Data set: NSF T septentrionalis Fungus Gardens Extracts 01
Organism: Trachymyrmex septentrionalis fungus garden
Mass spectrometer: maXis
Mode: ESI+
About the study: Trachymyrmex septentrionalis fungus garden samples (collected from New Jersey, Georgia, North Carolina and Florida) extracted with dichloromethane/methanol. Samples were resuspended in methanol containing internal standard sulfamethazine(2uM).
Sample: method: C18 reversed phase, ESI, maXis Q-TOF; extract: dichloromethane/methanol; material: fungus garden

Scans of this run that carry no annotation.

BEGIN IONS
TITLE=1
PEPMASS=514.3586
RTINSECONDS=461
227.090 19
233.176 23
245.085 18
255.158 17
331.213 21
371.215 47
372.213 24
377.211 27
389.251 97
429.281 24
447.293 44
448.293 30
487.325 20
503.320 25
505.327 23
507.353 20
511.305 100
512.308 24
END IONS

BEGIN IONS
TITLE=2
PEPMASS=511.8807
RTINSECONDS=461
199.968 27
245.033 42
313.201 38
322.221 30
339.249 34
353.213 27
355.216 30
371.223 100
372.218 41
377.142 30
377.228 27
389.253 67
437.221 42
448.309 33
455.355 28
471.273 39
505.331 58
509.277 76
END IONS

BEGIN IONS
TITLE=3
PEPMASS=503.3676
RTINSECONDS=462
176.098 50
206.138 55
233.177 47
246.224 36
300.043 65
309.219 47
331.216 54
338.219 43
339.194 53
347.193 43
359.194 45
377.268 100
381.233 33
426.207 42
455.295 85
477.279 43
484.362 37
501.301 34
END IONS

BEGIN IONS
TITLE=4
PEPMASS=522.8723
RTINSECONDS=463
255.160 35
261.153 16
283.276 15
309.224 19
313.203 37
315.191 15
339.203 17
348.173 19
349.277 18
359.185 15
377.209 15
389.251 100
390.260 18
427.321 17
447.295 61
448.303 22
505.334 51
506.341 19
END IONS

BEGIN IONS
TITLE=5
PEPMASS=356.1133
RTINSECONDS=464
173.031 6
175.109 8
189.128 13
190.135 7
191.143 12
207.084 14
265.056 8
266.061 28
267.069 6
273.207 7
300.055 19
301.056 17
307.262 6
308.115 6
322.125 26
323.127 16
354.281 8
356.115 100
END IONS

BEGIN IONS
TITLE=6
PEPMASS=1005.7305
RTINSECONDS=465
359.184 34
377.201 38
401.206 100
402.218 32
417.155 18
419.223 46
437.231 38
643.404 18
659.371 22
661.413 42
662.421 26
665.385 58
666.396 20
683.390 31
684.406 28
701.398 18
703.437 26
704.435 19
END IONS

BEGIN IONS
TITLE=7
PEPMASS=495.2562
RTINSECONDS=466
201.088 18
245.080 10
278.090 10
285.213 10
317.157 18
334.165 18
335.159 13
359.197 11
363.168 27
366.150 100
377.196 10
378.201 12
380.110 13
382.122 19
383.134 21
441.211 11
477.259 10
495.257 21
END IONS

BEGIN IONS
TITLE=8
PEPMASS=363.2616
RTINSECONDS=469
175.147 17
201.161 60
202.173 16
202.897 13
219.136 15
257.226 100
258.229 20
284.294 13
287.237 16
303.227 43
303.270 13
305.246 20
325.217 37
326.220 15
343.227 18
345.226 14
359.185 13
361.332 16
END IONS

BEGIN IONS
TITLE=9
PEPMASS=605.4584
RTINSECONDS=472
160.046 10
193.122 14
243.182 17
257.224 18
260.135 10
267.206 10
268.228 11
285.221 100
286.225 30
287.228 13
288.083 16
303.231 40
304.238 12
305.207 10
305.247 19
307.202 65
486.292 9
489.178 9
END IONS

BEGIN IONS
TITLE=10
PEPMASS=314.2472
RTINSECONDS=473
190.123 16
197.095 15
200.107 17
202.159 5
224.117 8
227.064 13
231.154 14
231.181 9
237.077 13
237.173 13
253.195 9
312.209 15
314.250 100
END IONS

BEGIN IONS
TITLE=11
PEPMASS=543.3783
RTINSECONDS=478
193.146 7
233.173 19
255.155 15
313.195 23
331.204 18
368.265 7
371.237 7
389.250 85
390.251 17
391.272 7
397.132 7
430.278 11
447.290 100
448.303 19
503.321 21
505.342 26
506.374 7
507.331 12
END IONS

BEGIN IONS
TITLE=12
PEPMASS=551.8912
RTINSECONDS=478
199.114 14
310.692 19
331.209 46
366.264 15
372.251 16
389.261 100
390.251 18
429.282 33
437.153 13
447.285 49
448.292 21
448.317 15
459.251 14
487.312 19
503.337 19
505.332 35
506.339 21
545.359 22
END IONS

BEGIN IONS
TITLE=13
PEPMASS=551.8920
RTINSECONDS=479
210.112 14
223.114 18
233.177 28
273.170 20
273.204 14
313.194 43
329.196 18
331.208 46
389.251 100
392.258 19
415.007 14
429.281 27
446.285 14
447.290 78
448.290 19
505.338 74
506.332 14
549.348 16
END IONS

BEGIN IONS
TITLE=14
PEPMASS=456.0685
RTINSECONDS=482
179.996 27
180.998 15
182.010 17
185.092 9
191.104 27
191.998 21
207.004 100
208.000 8
208.995 8
245.152 10
255.098 13
256.101 19
272.054 33
273.060 11
289.082 85
290.084 23
291.082 10
315.228 38
END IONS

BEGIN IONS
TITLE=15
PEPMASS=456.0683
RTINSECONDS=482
182.008 12
185.134 8
189.099 10
191.109 37
191.992 9
199.149 16
203.109 7
207.006 55
209.133 10
217.198 10
219.210 54
227.141 17
245.154 27
255.096 14
272.059 15
289.079 52
290.085 17
315.229 100
END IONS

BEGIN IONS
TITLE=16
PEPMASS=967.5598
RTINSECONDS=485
179.040 3
282.269 3
284.184 3
379.039 3
428.692 4
449.297 3
481.296 7
505.152 3
572.341 3
617.338 3
683.437 3
692.946 3
723.367 3
848.434 4
909.708 3
938.405 4
965.768 3
967.557 100
END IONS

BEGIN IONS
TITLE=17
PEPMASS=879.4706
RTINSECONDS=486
255.161 2
262.121 3
312.294 3
327.195 3
451.249 8
451.317 39
452.264 4
452.322 3
453.320 4
469.334 3
495.312 3
501.271 2
579.431 2
587.343 3
600.510 4
603.291 3
676.264 3
879.474 100
END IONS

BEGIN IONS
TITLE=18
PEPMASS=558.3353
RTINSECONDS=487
175.146 6
189.198 6
209.160 6
220.077 6
221.155 6
239.142 100
240.145 27
245.224 13
263.234 45
265.158 10
279.228 10
321.279 7
343.204 57
344.213 20
477.407 7
492.321 6
525.463 7
543.468 11
END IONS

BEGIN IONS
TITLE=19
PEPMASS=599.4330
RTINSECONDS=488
191.140 2
292.158 2
303.328 2
319.193 23
320.198 2
321.225 3
322.227 2
337.204 100
337.296 2
338.207 19
339.213 2
340.208 2
355.214 17
356.225 2
370.280 2
448.293 2
449.170 2
597.404 2
END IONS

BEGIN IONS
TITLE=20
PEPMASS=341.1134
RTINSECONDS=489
165.060 3
175.134 10
189.163 2
215.001 3
221.130 3
223.106 3
226.055 31
227.059 2
241.169 3
241.194 27
242.198 7
259.036 100
260.038 8
261.034 15
262.032 3
265.077 4
266.057 3
339.232 4
END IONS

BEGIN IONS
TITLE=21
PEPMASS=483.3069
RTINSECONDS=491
179.995 3
191.150 3
225.065 2
317.270 2
337.180 2
351.201 2
355.225 8
357.240 52
357.288 2
358.248 11
400.194 3
422.199 3
435.234 2
447.301 2
463.231 2
465.300 4
481.289 10
483.307 100
END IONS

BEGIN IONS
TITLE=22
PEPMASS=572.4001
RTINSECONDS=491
313.198 44
331.207 46
368.356 26
369.358 40
370.359 22
371.243 25
389.248 84
390.254 18
447.292 100
491.145 23
503.316 24
505.332 55
506.331 26
545.356 27
561.361 26
563.383 31
564.404 19
569.460 21
END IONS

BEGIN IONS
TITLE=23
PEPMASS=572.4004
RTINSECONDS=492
233.178 19
266.135 23
313.197 30
331.212 39
368.347 20
369.348 29
371.234 24
389.250 97
429.278 18
447.292 100
448.298 38
503.324 14
505.336 86
561.363 28
563.377 55
564.382 15
569.462 21
570.457 19
END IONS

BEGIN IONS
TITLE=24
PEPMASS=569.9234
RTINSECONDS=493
233.176 12
255.160 13
311.298 11
313.194 8
331.209 14
367.272 13
368.350 100
369.356 31
370.375 8
389.249 28
429.288 12
445.276 11
447.294 47
448.291 22
505.333 21
561.361 9
563.372 20
567.381 14
END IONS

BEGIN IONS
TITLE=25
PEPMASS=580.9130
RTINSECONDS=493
233.177 29
255.152 21
309.222 23
313.199 57
331.211 28
371.232 38
389.254 100
413.107 24
429.283 26
445.281 25
447.297 82
448.298 28
505.337 95
506.338 26
563.381 58
564.382 30
579.292 21
579.359 24
END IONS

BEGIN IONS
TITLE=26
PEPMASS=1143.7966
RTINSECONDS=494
233.178 6
291.210 2
292.204 2
349.258 2
367.288 2
476.268 3
483.299 5
483.326 3
484.301 2
516.335 2
679.416 7
680.418 3
705.450 2
724.689 2
725.693 2
846.827 2
951.490 2
1143.796 100
END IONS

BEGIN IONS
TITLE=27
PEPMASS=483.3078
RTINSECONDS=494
177.094 12
184.079 11
191.238 7
199.146 6
222.108 7
227.050 9
229.120 6
230.192 6
237.117 9
246.023 7
284.027 7
315.162 6
355.222 12
357.239 100
440.191 9
451.146 8
481.287 7
483.308 99
END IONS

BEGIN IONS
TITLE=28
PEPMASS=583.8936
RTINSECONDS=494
233.178 3
247.245 2
277.210 3
313.199 11
329.199 4
331.207 5
349.214 2
389.252 8
447.291 10
448.293 6
503.328 3
506.323 3
545.357 4
547.367 2
563.377 8
566.376 3
580.394 2
583.892 100
END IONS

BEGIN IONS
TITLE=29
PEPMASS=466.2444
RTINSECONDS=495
167.994 100
168.997 30
188.038 16
198.140 14
211.148 29
212.859 16
215.150 15
221.147 17
239.178 16
241.156 14
253.208 16
253.246 14
311.298 25
351.237 13
368.359 32
391.225 14
447.283 21
448.292 24
END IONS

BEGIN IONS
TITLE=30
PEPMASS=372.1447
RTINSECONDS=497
187.154 5
191.148 6
200.151 2
213.200 2
223.211 2
224.053 2
231.016 3
243.171 3
260.021 35
267.218 3
275.237 2
316.084 100
317.086 17
318.087 10
319.067 2
319.102 3
370.150 2
372.145 67
END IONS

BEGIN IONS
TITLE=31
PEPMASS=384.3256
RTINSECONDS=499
167.995 16
173.136 15
183.117 14
187.148 67
201.159 14
243.175 19
260.019 94
267.210 15
285.220 11
300.232 29
301.236 11
302.248 18
303.252 15
314.252 10
326.251 14
342.275 11
382.310 26
384.323 100
END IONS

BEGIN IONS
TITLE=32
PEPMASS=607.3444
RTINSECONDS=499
208.130 1
227.127 1
294.104 1
301.079 1
303.233 1
307.260 1
379.169 3
397.180 1
406.193 1
407.205 1
435.201 5
440.176 1
447.291 1
464.238 1
547.222 1
551.327 1
604.384 1
607.344 100
END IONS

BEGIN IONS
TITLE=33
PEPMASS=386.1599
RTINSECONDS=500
165.064 7
167.995 13
173.132 10
177.134 5
180.061 5
187.147 6
201.165 6
202.175 6
225.160 5
243.178 7
260.020 100
260.192 7
261.023 15
300.049 7
342.277 18
343.295 5
384.331 23
386.160 84
END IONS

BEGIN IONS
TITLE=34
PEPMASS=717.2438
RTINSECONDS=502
164.098 25
261.221 16
283.263 100
284.268 29
310.281 19
311.300 20
312.288 15
378.886 14
437.016 13
568.338 14
573.512 16
578.538 16
582.248 18
621.300 15
659.283 100
660.275 16
715.464 13
717.238 19
END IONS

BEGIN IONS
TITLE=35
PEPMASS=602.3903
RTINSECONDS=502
198.015 19
220.148 13
244.108 19
257.159 12
304.231 14
314.218 18
333.216 19
338.219 14
379.177 16
386.140 16
413.214 100
427.216 13
431.225 29
505.367 17
544.202 13
551.241 19
585.367 37
586.367 22
END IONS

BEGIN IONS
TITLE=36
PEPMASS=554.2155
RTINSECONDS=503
191.143 100
192.142 6
199.111 5
223.044 7
237.125 10
238.132 5
239.142 7
259.040 7
283.175 6
300.045 7
364.078 9
365.098 5
366.080 5
387.232 15
404.118 8
437.298 5
494.332 5
554.221 39
END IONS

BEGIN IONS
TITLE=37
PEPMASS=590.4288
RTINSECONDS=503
234.181 41
249.218 40
262.142 50
275.201 38
276.195 42
285.185 35
306.145 59
309.249 48
325.182 39
378.209 32
419.279 37
478.770 43
530.336 100
531.355 65
570.408 75
572.283 38
574.291 39
588.383 34
END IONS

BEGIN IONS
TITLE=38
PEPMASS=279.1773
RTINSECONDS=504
167.993 43
192.121 100
257.140 67
END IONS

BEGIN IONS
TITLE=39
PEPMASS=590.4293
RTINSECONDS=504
180.098 48
223.143 56
231.156 46
233.174 57
235.145 45
244.135 64
265.179 49
280.153 46
285.132 48
333.286 48
385.303 45
418.231 48
418.297 63
433.317 54
470.323 55
530.343 100
570.453 45
588.415 58
END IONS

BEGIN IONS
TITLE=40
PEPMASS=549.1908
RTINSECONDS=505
152.829 11
168.023 13
169.990 12
184.043 35
184.065 12
224.020 13
228.070 98
229.072 20
260.254 17
297.019 12
301.151 13
313.113 12
370.215 12
377.045 61
395.054 100
396.058 25
534.265 14
546.357 11
END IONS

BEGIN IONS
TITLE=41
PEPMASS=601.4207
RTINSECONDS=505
233.175 22
255.214 13
300.049 18
313.201 23
331.216 27
332.224 19
389.248 100
390.252 35
413.215 20
445.276 19
447.290 86
448.295 43
487.321 19
505.334 27
506.338 18
563.379 46
564.373 18
585.360 14
END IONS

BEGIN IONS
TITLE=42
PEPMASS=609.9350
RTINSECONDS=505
233.169 13
255.152 10
274.163 8
283.265 18
313.196 23
331.210 22
389.250 32
425.306 19
447.295 23
484.392 8
487.328 8
503.323 16
505.339 40
506.346 19
563.371 22
564.379 10
607.345 100
608.350 51
END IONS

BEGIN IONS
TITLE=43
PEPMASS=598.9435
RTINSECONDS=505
233.173 24
313.191 24
331.208 31
371.245 28
385.995 13
389.252 46
413.215 13
439.282 14
447.298 100
448.297 26
503.334 15
505.338 36
506.346 24
545.361 14
563.380 64
564.380 18
573.837 18
580.329 18
END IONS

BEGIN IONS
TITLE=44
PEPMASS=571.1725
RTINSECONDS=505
191.143 25
233.075 15
235.139 35
277.095 16
300.203 26
377.066 18
380.309 18
381.864 12
389.273 17
399.028 46
400.019 20
404.187 64
404.302 14
406.180 16
420.298 12
513.307 17
568.370 22
571.176 100
END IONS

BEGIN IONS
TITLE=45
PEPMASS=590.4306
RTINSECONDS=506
215.136 11
233.178 11
234.147 13
234.179 11
251.192 15
280.151 10
305.191 10
309.218 10
425.304 18
463.259 13
479.246 10
498.203 9
530.367 20
569.539 10
571.547 12
575.518 9
587.409 100
588.422 44
END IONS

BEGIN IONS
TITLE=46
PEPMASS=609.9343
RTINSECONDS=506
197.135 15
329.209 17
331.211 38
371.237 32
387.233 17
389.252 100
390.255 17
429.271 15
447.290 85
448.310 25
503.330 17
505.333 51
561.347 16
562.372 14
563.379 35
564.377 22
607.340 90
608.355 56
END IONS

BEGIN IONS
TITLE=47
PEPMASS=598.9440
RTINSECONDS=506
175.134 22
233.177 46
251.183 15
329.192 18
331.206 43
359.261 14
367.265 23
389.249 81
413.211 14
425.303 29
447.294 100
487.335 20
503.314 13
505.329 97
561.365 20
563.379 20
597.285 14
597.346 21
END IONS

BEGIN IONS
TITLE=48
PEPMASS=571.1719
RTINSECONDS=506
183.043 5
205.165 5
216.142 11
217.169 5
228.066 4
236.158 4
244.009 8
349.222 5
377.047 15
378.041 4
399.028 34
401.029 9
404.188 29
405.188 6
480.750 4
505.327 7
569.528 20
571.175 100
END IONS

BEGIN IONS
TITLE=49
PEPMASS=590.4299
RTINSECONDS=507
215.183 25
218.130 29
233.176 100
234.176 38
251.189 37
271.038 25
309.225 26
331.216 32
331.249 43
352.183 31
425.310 45
533.257 29
564.061 26
569.536 92
570.541 59
571.538 39
587.420 77
588.410 87
END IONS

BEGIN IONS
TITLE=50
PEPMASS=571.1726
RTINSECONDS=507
234.150 5
244.005 6
259.188 4
317.252 17
331.219 20
331.324 4
332.220 12
377.045 21
378.049 6
385.831 4
399.023 26
400.026 11
403.131 4
404.187 43
405.189 9
553.500 7
569.532 49
571.176 100
END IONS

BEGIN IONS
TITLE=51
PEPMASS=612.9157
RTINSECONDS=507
311.295 5
325.215 5
331.214 10
369.196 4
389.250 23
390.249 8
445.286 5
447.294 20
503.318 6
505.337 13
563.396 6
564.378 5
581.385 5
595.426 11
596.379 6
596.415 6
611.254 4
612.914 100
END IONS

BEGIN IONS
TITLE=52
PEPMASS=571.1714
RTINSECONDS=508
173.135 6
313.204 8
313.293 5
317.250 11
331.213 22
334.259 9
377.048 7
399.024 24
400.024 6
401.020 13
404.189 67
405.186 7
417.039 6
442.276 6
551.527 6
569.366 5
569.528 54
571.173 100
END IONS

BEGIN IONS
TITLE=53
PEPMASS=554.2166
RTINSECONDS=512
223.066 28
224.061 9
225.043 27
226.039 9
239.143 100
240.150 21
266.993 9
281.054 7
282.059 8
285.013 13
299.063 32
300.064 10
355.069 36
356.073 9
357.063 13
373.077 8
498.151 11
554.218 13
END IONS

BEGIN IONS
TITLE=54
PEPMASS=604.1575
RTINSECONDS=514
176.106 11
188.111 10
228.086 16
256.171 32
271.192 10
299.032 27
300.034 10
309.276 19
328.083 12
339.221 39
355.089 31
357.230 19
380.105 9
381.108 11
405.197 13
437.173 100
438.175 44
439.170 14
END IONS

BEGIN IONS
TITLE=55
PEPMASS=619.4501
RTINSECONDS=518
176.112 18
215.175 21
221.134 22
231.207 18
233.176 19
251.180 20
289.098 22
290.158 17
291.224 21
351.265 22
367.268 30
398.182 21
403.330 22
423.332 20
558.401 20
605.362 25
616.463 33
617.425 100
END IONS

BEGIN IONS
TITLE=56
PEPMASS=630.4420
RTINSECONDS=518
233.175 55
255.165 16
313.201 20
331.214 37
389.251 38
390.249 27
422.236 18
445.274 28
447.295 100
448.287 23
488.328 19
503.332 24
505.336 71
563.374 93
564.378 20
571.319 31
621.419 61
630.448 28
END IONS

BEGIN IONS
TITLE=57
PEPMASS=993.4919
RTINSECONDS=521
388.205 1
447.294 2
539.333 1
745.485 4
761.455 1
804.551 4
805.558 4
806.545 1
867.506 1
935.398 1
935.535 100
935.662 2
936.293 2
936.535 56
937.550 11
938.546 3
938.682 2
993.495 2
END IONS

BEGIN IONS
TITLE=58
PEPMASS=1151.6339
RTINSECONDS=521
376.097 1
463.234 1
578.525 2
585.229 1
611.320 1
629.346 1
673.375 1
745.483 2
747.478 1
804.546 2
820.557 1
862.499 2
935.522 4
936.527 1
1129.642 1
1130.658 3
1148.659 1
1151.635 100
END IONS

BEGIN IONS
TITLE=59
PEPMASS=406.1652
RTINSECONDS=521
167.999 20
168.995 11
169.107 12
183.115 23
210.993 9
214.999 10
224.019 10
234.065 9
239.180 100
240.180 25
258.867 11
290.008 8
293.228 9
321.204 9
331.091 9
333.201 9
342.816 16
392.247 11
END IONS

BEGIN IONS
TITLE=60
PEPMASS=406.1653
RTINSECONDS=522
167.995 59
173.044 9
181.098 5
182.102 4
183.116 11
184.118 5
214.132 6
224.152 6
239.178 100
240.184 41
268.211 5
269.219 7
272.986 6
330.823 6
337.253 6
378.186 6
383.162 5
403.409 7
END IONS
